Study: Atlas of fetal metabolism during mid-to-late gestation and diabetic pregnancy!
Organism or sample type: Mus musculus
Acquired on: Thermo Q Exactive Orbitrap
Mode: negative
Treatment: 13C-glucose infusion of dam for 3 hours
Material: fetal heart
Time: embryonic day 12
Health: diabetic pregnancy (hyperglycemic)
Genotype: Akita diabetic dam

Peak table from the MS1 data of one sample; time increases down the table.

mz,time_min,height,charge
380.822,19.85,2.4e4,-
190.891,19.85,1.7e4,-
442.769,19.85,1.7e4,-
482.761,19.85,1.6e4,-
276.895,19.85,1.5e4,-
387.948,19.85,1.4e4,-
420.814,19.85,1.3e4,-
338.844,19.85,1.3e4,-
486.786,19.85,1.2e4,-
256.895,19.85,1.1e4,-
278.248,19.85,8.0e3,-
231.020,19.85,7.9e3,-
458.799,19.85,7.7e3,-
172.916,19.91,8.0e4,-
156.938,19.91,4.4e4,-
298.876,19.91,4.3e4,-
183.029,19.91,3.9e4,-
360.825,19.91,3.0e4,-
278.877,19.91,2.9e4,-
182.899,19.91,2.7e4,-
320.833,19.91,2.7e4,-
343.958,19.91,1.8e4,-
324.855,19.91,1.7e4,-
296.855,19.91,1.2e4,-
404.840,19.91,1.2e4,-
205.916,19.91,1.1e4,-
266.892,19.91,1.1e4,-
388.851,19.91,8.9e3,-
280.875,19.91,8.1e3,-
446.793,19.91,8.0e3,-
364.848,19.96,2.5e4,-
222.910,19.96,2.1e4,-
256.863,19.96,2.0e4,-
409.930,19.96,1.6e4,-
470.812,19.96,1.1e4,-
362.827,19.96,9.3e3,-
306.867,19.96,8.1e3,-
216.930,20.03,7.4e4,-
210.925,20.03,3.1e4,-
344.851,20.03,2.9e4,-
287.992,20.03,2.1e4,-
426.795,20.03,1.9e4,-
348.874,20.03,1.8e4,-
349.992,20.03,1.2e4,-
466.788,20.03,1.2e4,-
322.895,20.03,1.2e4,-
240.921,20.03,1.0e4,-
192.915,20.03,9.3e3,-
166.021,20.03,7.8e3,-
238.888,20.08,7.1e4,-
282.902,20.08,4.8e4,-
327.984,20.08,3.0e4,-
350.869,20.08,2.8e4,-
240.889,20.08,2.3e4,-
174.917,20.08,2.3e4,-
250.918,20.08,2.2e4,-
306.002,20.08,1.9e4,-
410.822,20.08,1.7e4,-
178.902,20.08,1.7e4,-
270.892,20.08,1.6e4,-
322.870,20.08,1.5e4,-
316.892,20.08,1.4e4,-
280.881,20.08,1.4e4,-
308.881,20.08,1.3e4,-
450.814,20.08,9.4e3,-
184.995,20.08,8.2e3,-
180.065,20.08,8.1e3,-
178.071,20.08,7.7e3,-
264.901,20.08,7.5e3,-
288.895,20.14,2.5e4,-
304.860,20.14,2.1e4,-
393.956,20.14,1.9e4,-
416.841,20.14,1.4e4,-
316.878,20.14,1.3e4,-
388.866,20.14,1.1e4,-
371.975,20.14,1.1e4,-
312.875,20.14,8.4e3,-
182.956,20.20,5.8e4,-
166.060,20.20,1.2e4,-
240.949,20.25,7.5e3,-
182.998,20.37,2.3e4,-
306.921,20.49,1.3e4,-
372.892,20.49,1.1e4,-
190.942,20.49,7.7e3,-
296.882,20.55,2.4e4,-
400.865,20.55,1.1e4,-
271.907,20.55,8.1e3,-
162.959,20.60,5.4e4,-
182.896,20.60,3.0e4,-
120.995,20.60,1.1e4,-
184.893,20.60,9.9e3,-
434.840,20.60,8.8e3,-
340.896,20.60,8.2e3,-
200.956,20.66,1.2e5,-
182.937,20.66,6.1e4,-
78.958,20.66,2.4e4,-
264.908,20.66,1.5e4,-
276.901,20.66,1.3e4,-
352.894,20.66,1.2e4,-
298.940,20.66,1.1e4,-
158.943,20.71,3.9e4,-
300.904,20.71,2.7e4,-
221.081,20.71,7.5e3,-
118.950,20.78,2.8e4,-
258.881,20.78,8.2e3,-
366.887,20.78,8.0e3,-
266.929,20.83,6.3e4,-
318.857,20.83,1.0e4,-
182.982,20.89,2.2e4,-
120.971,20.95,1.6e5,-
234.944,20.95,4.2e4,-
160.963,20.95,3.1e4,-
194.963,20.95,2.6e4,-
312.901,20.95,1.9e4,-
166.060,20.95,1.4e4,-
248.927,20.95,1.1e4,-
460.005,20.95,8.7e3,-
336.867,20.95,8.5e3,-
134.984,21.01,9.9e4,-
136.961,21.01,1.7e4,-
260.923,21.01,1.3e4,-
417.974,21.01,8.5e3,-
274.918,21.01,8.4e3,-
178.974,21.06,3.8e4,-
328.878,21.06,3.5e4,-
184.932,21.06,2.2e4,-
300.916,21.06,2.0e4,-
234.956,21.06,1.6e4,-
206.936,21.06,1.1e4,-
358.837,21.06,9.7e3,-
236.933,21.06,8.9e3,-
247.911,21.06,8.4e3,-
194.951,21.12,1.1e5,-
224.915,21.12,2.8e4,-
231.914,21.12,1.1e4,-
292.908,21.12,9.8e3,-
224.947,21.12,8.9e3,-
280.872,21.12,8.9e3,-
271.907,21.12,7.9e3,-
118.941,21.12,7.7e3,-
296.900,21.12,7.5e3,-
332.900,21.18,1.5e4,-
96.959,21.24,1.6e4,-
196.940,21.24,1.3e4,-
274.925,21.24,1.0e4,-
192.918,21.29,2.0e4,-
260.936,21.29,1.1e4,-
212.974,21.35,9.8e3,-
180.951,21.35,9.0e3,-
342.871,21.35,8.2e3,-
182.956,21.41,7.1e4,-
258.947,21.41,1.9e4,-
218.898,21.41,8.4e3,-
189.958,21.47,1.1e4,-
154.958,21.52,3.7e4,-
166.021,21.58,8.9e3,-
255.918,21.58,8.5e3,-
278.922,21.58,8.4e3,-
75.993,21.58,8.3e3,-
182.989,21.64,6.5e4,-
176.941,21.64,2.8e4,-
354.041,21.70,2.1e4,-
156.947,21.70,1.7e4,-
165.942,21.70,1.5e4,-
294.923,21.70,1.0e4,-
184.893,21.70,8.2e3,-
154.971,21.75,4.2e4,-
252.943,21.75,1.5e4,-
258.891,21.75,1.4e4,-
166.076,21.75,1.4e4,-
182.938,21.81,5.1e4,-
173.969,21.81,9.9e3,-
268.932,21.81,8.1e3,-
76.990,21.87,9.5e3,-
256.901,21.87,8.7e3,-
134.960,21.92,4.8e4,-
254.931,21.92,1.8e4,-
268.919,21.92,1.3e4,-
198.948,21.92,1.0e4,-
306.080,21.98,1.2e4,-
123.945,22.04,2.0e4,-
245.977,22.04,1.3e4,-
92.024,22.04,9.0e3,-
168.960,22.09,6.3e4,-
192.975,22.09,2.3e4,-
113.034,22.09,2.2e4,-
190.918,22.09,2.1e4,-
91.029,22.09,1.2e4,-
212.962,22.09,7.6e3,-
288.070,22.15,3.6e4,-
152.926,22.15,1.5e4,-
174.940,22.15,7.8e3,-
182.982,22.21,1.7e4,-
388.029,22.21,1.1e4,-
200.932,22.21,7.5e3,-
172.969,22.26,1.4e5,-
346.876,22.26,1.2e4,-
366.875,22.26,9.4e3,-
234.925,22.26,8.7e3,-
212.950,22.31,1.4e4,-
